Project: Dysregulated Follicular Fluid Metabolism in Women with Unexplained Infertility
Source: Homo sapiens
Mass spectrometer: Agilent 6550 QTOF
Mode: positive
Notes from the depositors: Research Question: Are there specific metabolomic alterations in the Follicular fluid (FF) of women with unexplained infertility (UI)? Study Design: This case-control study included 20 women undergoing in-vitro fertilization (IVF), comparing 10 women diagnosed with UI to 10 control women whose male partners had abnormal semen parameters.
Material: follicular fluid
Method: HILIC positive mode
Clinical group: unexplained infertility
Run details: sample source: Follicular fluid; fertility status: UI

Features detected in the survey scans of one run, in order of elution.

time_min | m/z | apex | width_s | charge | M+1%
7.17 | 454.1174 | 6.9e3 | 15 | - | -
7.17 | 263.1026 | 6.2e3 | 29 | - | -
7.17 | 334.1759 | 5.2e3 | 52 | - | -
7.17 | 365.2004 | 4.8e3 | 18 | - | -
7.17 | 252.1593 | 4.5e3 | 43 | - | -
7.17 | 311.1595 | 3.4e3 | 41 | - | -
7.17 | 174.1205 | 3.4e3 | 46 | - | -
7.17 | 394.1610 | 3.0e3 | 26 | - | -
7.17 | 366.2025 | 3.0e3 | 55 | - | -
7.17 | 127.0957 | 2.9e3 | 13 | - | -
7.17 | 247.1074 | 2.9e3 | 21 | - | -
7.17 | 152.0689 | 2.9e3 | 37 | - | -
7.17 | 179.0885 | 2.6e3 | 21 | - | -
7.17 | 274.2709 | 2.4e3 | 37 | - | -
7.17 | 284.8861 | 2.0e3 | 14 | - | -
7.17 | 360.1551 | 1.9e3 | 21 | - | -
7.17 | 459.1826 | 1.4e3 | 21 | - | -
7.17 | 346.1742 | 1.3e3 | 21 | - | -
7.24 | 159.0455 | 8.3e3 | 18 | - | -
7.24 | 368.1808 | 8.1e3 | 31 | 1 | 26
7.24 | 198.1102 | 7.7e3 | 11 | - | -
7.24 | 366.1652 | 7.0e3 | 21 | - | -
7.24 | 205.1518 | 6.8e3 | 29 | - | -
7.24 | 240.1232 | 6.4e3 | 46 | - | -
7.24 | 409.2070 | 6.2e3 | 27 | 1 | 24
7.24 | 176.0720 | 5.7e3 | 21 | - | -
7.24 | 380.1830 | 5.4e3 | 27 | - | -
7.24 | 309.1465 | 5.2e3 | 18 | - | -
7.24 | 266.1049 | 4.8e3 | 42 | - | -
7.24 | 223.1085 | 4.7e3 | 13 | - | -
7.24 | 115.0850 | 4.6e3 | 17 | - | -
7.24 | 107.0589 | 4.2e3 | 17 | - | -
7.24 | 217.0480 | 4.0e3 | 26 | - | -
7.24 | 246.1798 | 3.6e3 | 17 | - | -
7.24 | 480.2445 | 3.4e3 | 42 | - | -
7.24 | 339.0343 | 3.2e3 | 15 | - | -
7.24 | 125.0698 | 3.2e3 | 21 | - | -
7.24 | 437.2019 | 3.0e3 | 21 | - | -
7.24 | 135.0090 | 2.8e3 | 21 | - | -
7.24 | 289.1191 | 2.8e3 | 37 | - | -
7.24 | 537.5293 | 2.6e3 | 21 | - | -
7.24 | 172.1024 | 2.6e3 | 21 | - | -
7.24 | 224.1281 | 2.5e3 | 37 | - | -
7.24 | 348.1542 | 2.4e3 | 21 | - | -
7.24 | 332.1600 | 2.4e3 | 38 | - | -
7.24 | 496.3322 | 2.3e3 | 21 | - | -
7.24 | 262.9041 | 2.3e3 | 21 | - | -
7.24 | 434.2387 | 2.2e3 | 21 | - | -
7.24 | 551.2808 | 2.2e3 | 21 | - | -
7.24 | 435.2259 | 2.1e3 | 17 | - | -
7.24 | 159.1106 | 2.1e3 | 17 | - | -
7.24 | 226.1091 | 2.1e3 | 17 | - | -
7.24 | 202.1139 | 2.1e3 | 21 | - | -
7.24 | 286.1305 | 2.1e3 | 21 | - | -
7.24 | 553.2968 | 2.0e3 | 21 | - | -
7.24 | 496.2404 | 2.0e3 | 17 | - | -
7.24 | 565.3001 | 2.0e3 | 21 | - | -
7.24 | 317.1112 | 1.9e3 | 17 | - | -
7.24 | 101.1057 | 1.9e3 | 17 | - | -
7.24 | 382.8616 | 1.8e3 | 17 | - | -
7.24 | 238.1078 | 1.7e3 | 17 | - | -
7.24 | 291.1333 | 1.7e3 | 15 | - | -
7.24 | 382.1970 | 1.7e3 | 18 | - | -
7.24 | 324.1563 | 1.6e3 | 21 | - | -
7.24 | 199.1528 | 1.6e3 | 21 | - | -
7.24 | 406.2149 | 1.5e3 | 21 | - | -
7.24 | 344.1643 | 1.4e3 | 21 | - | -
7.24 | 403.1955 | 1.4e3 | 21 | - | -
7.24 | 128.1161 | 1.3e3 | 17 | - | -
7.24 | 417.1757 | 1.2e3 | 13 | - | -
7.30 | 255.1346 | 8.3e3 | 27 | - | -
7.30 | 265.1193 | 8.2e3 | 31 | - | -
7.30 | 126.1004 | 8.1e3 | 29 | - | -
7.30 | 483.2909 | 7.3e3 | 21 | 1 | 31
7.30 | 425.2036 | 5.7e3 | 43 | - | -
7.30 | 495.2898 | 5.3e3 | 23 | - | -
7.30 | 454.2651 | 5.3e3 | 23 | 1 | 38
7.30 | 112.0848 | 5.2e3 | 25 | - | -
7.30 | 424.2534 | 5.2e3 | 21 | - | -
7.30 | 494.2603 | 5.1e3 | 39 | - | -
7.30 | 468.2451 | 4.8e3 | 52 | - | -
7.30 | 466.2650 | 4.5e3 | 23 | - | -
7.30 | 523.2863 | 4.5e3 | 23 | - | -
7.30 | 566.3268 | 4.1e3 | 21 | - | -
7.30 | 582.3244 | 4.1e3 | 21 | - | -
7.30 | 439.2176 | 4.0e3 | 21 | - | -
7.30 | 422.2385 | 3.8e3 | 23 | - | -
7.30 | 149.0243 | 3.6e3 | 17 | - | -
7.30 | 411.2237 | 3.6e3 | 21 | - | -
7.30 | 537.3024 | 3.5e3 | 21 | - | -
7.30 | 340.1870 | 3.5e3 | 23 | - | -
7.30 | 625.3650 | 3.4e3 | 18 | - | -
7.30 | 568.3425 | 3.2e3 | 18 | - | -
7.30 | 609.3664 | 3.0e3 | 14 | - | -
7.30 | 464.2492 | 3.0e3 | 21 | - | -
7.30 | 438.2690 | 3.0e3 | 18 | - | -
7.30 | 482.2603 | 2.9e3 | 21 | - | -
7.30 | 432.1486 | 2.9e3 | 21 | - | -
7.30 | 580.3424 | 2.9e3 | 21 | - | -
7.30 | 381.2118 | 2.9e3 | 21 | - | -
